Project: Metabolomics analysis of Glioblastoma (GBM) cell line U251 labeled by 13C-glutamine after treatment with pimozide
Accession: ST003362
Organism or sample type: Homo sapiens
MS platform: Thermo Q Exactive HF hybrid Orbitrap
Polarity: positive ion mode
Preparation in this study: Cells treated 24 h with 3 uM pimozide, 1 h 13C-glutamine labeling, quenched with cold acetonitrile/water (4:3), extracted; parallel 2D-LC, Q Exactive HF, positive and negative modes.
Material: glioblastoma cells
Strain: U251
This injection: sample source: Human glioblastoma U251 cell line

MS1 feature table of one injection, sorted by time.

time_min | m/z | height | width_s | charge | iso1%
19.63 | 229.169 | 1.7e5 | 31 | - | -
19.66 | 344.104 | 2.1e5 | 2 | 1 | 21
19.67 | 327.077 | 1.0e6 | 2 | 1 | 20
19.67 | 372.135 | 2.9e5 | 2 | 1 | 22
19.67 | 349.059 | 1.5e5 | 2 | 1 | 21
19.69 | 518.321 | 2.3e5 | 2 | - | -
19.71 | 326.377 | 1.6e5 | 5 | 1 | 28
19.76 | 289.153 | 1.6e5 | 2 | 1 | 26
19.76 | 312.230 | 1.4e5 | 2 | - | -
19.76 | 98.984 | 2.2e5 | 3 | - | -
19.78 | 522.355 | 2.5e5 | 2 | 1 | 35
19.80 | 314.268 | 5.1e5 | 3 | 1 | 19
19.80 | 319.223 | 5.1e5 | 3 | 1 | 19
19.80 | 342.299 | 2.9e5 | 3 | 1 | 24
19.80 | 214.216 | 3.2e5 | 3 | 1 | 15
19.81 | 258.278 | 1.8e5 | 15 | - | -
19.82 | 370.200 | 3.2e5 | 2 | 1 | 26
19.83 | 347.124 | 4.8e5 | 2 | 1 | 22
19.83 | 207.116 | 3.0e5 | 2 | 1 | 18
19.83 | 179.085 | 1.9e5 | 2 | 1 | 16
19.83 | 342.169 | 1.7e5 | 2 | - | -
19.84 | 184.889 | 1.3e5 | 111 | - | -
19.84 | 255.243 | 1.8e5 | 2 | - | -
19.86 | 321.240 | 1.4e5 | 6 | 1 | 17
19.90 | 235.169 | 4.8e5 | 2 | 1 | 16
19.90 | 109.101 | 3.2e5 | 6 | 1 | 9
19.91 | 303.252 | 2.0e5 | 3 | 1 | 23
19.91 | 365.135 | 3.5e5 | 2 | 1 | 24
19.92 | 249.184 | 3.6e5 | 2 | 1 | 17
19.93 | 522.355 | 7.1e5 | 3 | 1 | 31
19.97 | 322.237 | 7.7e5 | 2 | 1 | 20
19.97 | 221.117 | 4.3e5 | 2 | - | -
19.97 | 315.135 | 1.6e5 | 2 | 1 | 18
19.97 | 482.360 | 2.0e5 | 2 | 1 | 26
19.98 | 255.231 | 3.6e5 | 3 | 1 | 15
19.98 | 360.362 | 2.4e5 | 6 | 1 | 29
19.98 | 284.331 | 1.8e5 | 15 | 1 | 25
19.98 | 277.213 | 1.8e5 | 3 | 1 | 17
19.99 | 200.201 | 7.1e5 | 3 | - | -
19.99 | 377.265 | 1.6e5 | 5 | 1 | 27
20.03 | 366.138 | 3.8e5 | 5 | 1 | 15
20.07 | 221.153 | 9.4e5 | 3 | 1 | 14
20.08 | 269.208 | 3.1e5 | 3 | 1 | 15
20.08 | 247.226 | 1.7e5 | 2 | - | -
20.08 | 343.153 | 7.5e5 | 5 | 1 | 20
20.08 | 388.211 | 2.0e5 | 5 | 1 | 25
20.09 | 163.075 | 7.8e5 | 5 | 1 | 11
20.09 | 308.279 | 6.9e5 | 3 | 1 | 19
20.09 | 360.180 | 5.9e5 | 5 | 1 | 23
20.09 | 291.252 | 3.1e5 | 2 | 1 | 20
20.09 | 313.235 | 1.6e5 | 3 | 1 | 21
20.09 | 399.250 | 7.6e5 | 2 | 1 | 21
20.09 | 352.305 | 2.1e5 | 3 | 1 | 21
20.09 | 421.231 | 1.7e5 | 2 | 1 | 24
20.09 | 373.198 | 1.4e5 | 4 | - | -
20.09 | 322.294 | 6.2e5 | 2 | 1 | 21
20.09 | 74.096 | 4.6e5 | 165 | - | -
20.09 | 267.231 | 3.4e5 | 3 | 1 | 20
20.09 | 305.268 | 3.0e5 | 2 | 1 | 17
20.09 | 289.213 | 1.4e5 | 2 | 1 | 22
20.13 | 356.278 | 1.2e6 | 2 | 1 | 22
20.13 | 358.200 | 9.2e5 | 2 | 1 | 25
20.13 | 91.054 | 7.2e5 | 2 | 1 | 9
20.13 | 205.086 | 5.6e5 | 2 | 1 | 13
20.13 | 400.305 | 4.3e5 | 2 | 1 | 26
20.13 | 361.234 | 2.8e5 | 2 | 1 | 20
20.13 | 444.332 | 2.6e5 | 2 | 1 | 27
20.13 | 344.184 | 1.5e5 | 2 | 1 | 29
20.13 | 239.070 | 1.4e5 | 2 | - | -
20.13 | 317.208 | 1.3e5 | 3 | - | -
20.14 | 214.216 | 9.6e5 | 2 | 1 | 15
20.16 | 283.224 | 2.1e5 | 4 | - | -
20.16 | 261.242 | 2.0e5 | 3 | 1 | 14
20.18 | 349.270 | 1.4e5 | 4 | 1 | 22
20.20 | 353.229 | 1.3e5 | 2 | 1 | 21
20.23 | 383.203 | 1.8e5 | 2 | - | -
20.23 | 411.093 | 1.4e5 | 2 | 1 | 34
20.23 | 389.111 | 1.3e5 | 2 | 1 | 37
20.24 | 322.237 | 1.7e5 | 2 | 1 | 16
20.27 | 286.273 | 8.7e5 | 3 | 1 | 19
20.27 | 314.304 | 2.1e5 | 2 | 1 | 24
20.29 | 324.217 | 1.6e5 | 6 | 1 | 18
20.30 | 90.976 | 1.1e6 | 62 | - | -
20.30 | 205.086 | 1.0e6 | 2 | 1 | 14
20.30 | 216.922 | 3.3e5 | 194 | - | -
20.30 | 64.016 | 2.6e5 | 3 | - | -
20.30 | 162.907 | 1.7e5 | 119 | - | -
20.30 | 362.925 | 4.7e5 | 52 | - | -
20.30 | 158.964 | 4.2e5 | 59 | - | -
20.30 | 430.913 | 3.1e5 | 53 | 1 | 7
20.30 | 294.938 | 3.1e5 | 55 | - | -
20.30 | 240.967 | 2.8e5 | 64 | - | -
20.30 | 376.941 | 1.6e5 | 55 | - | -
20.30 | 444.929 | 1.4e5 | 52 | - | -
20.36 | 235.169 | 2.8e5 | 2 | 1 | 17
20.39 | 310.183 | 1.4e5 | 2 | 1 | 29
20.44 | 270.242 | 6.3e5 | 3 | 1 | 18
20.44 | 242.284 | 2.1e5 | 24 | 1 | 20
20.44 | 92.037 | 1.5e5 | 4 | - | -
20.44 | 252.232 | 3.2e5 | 3 | 1 | 19
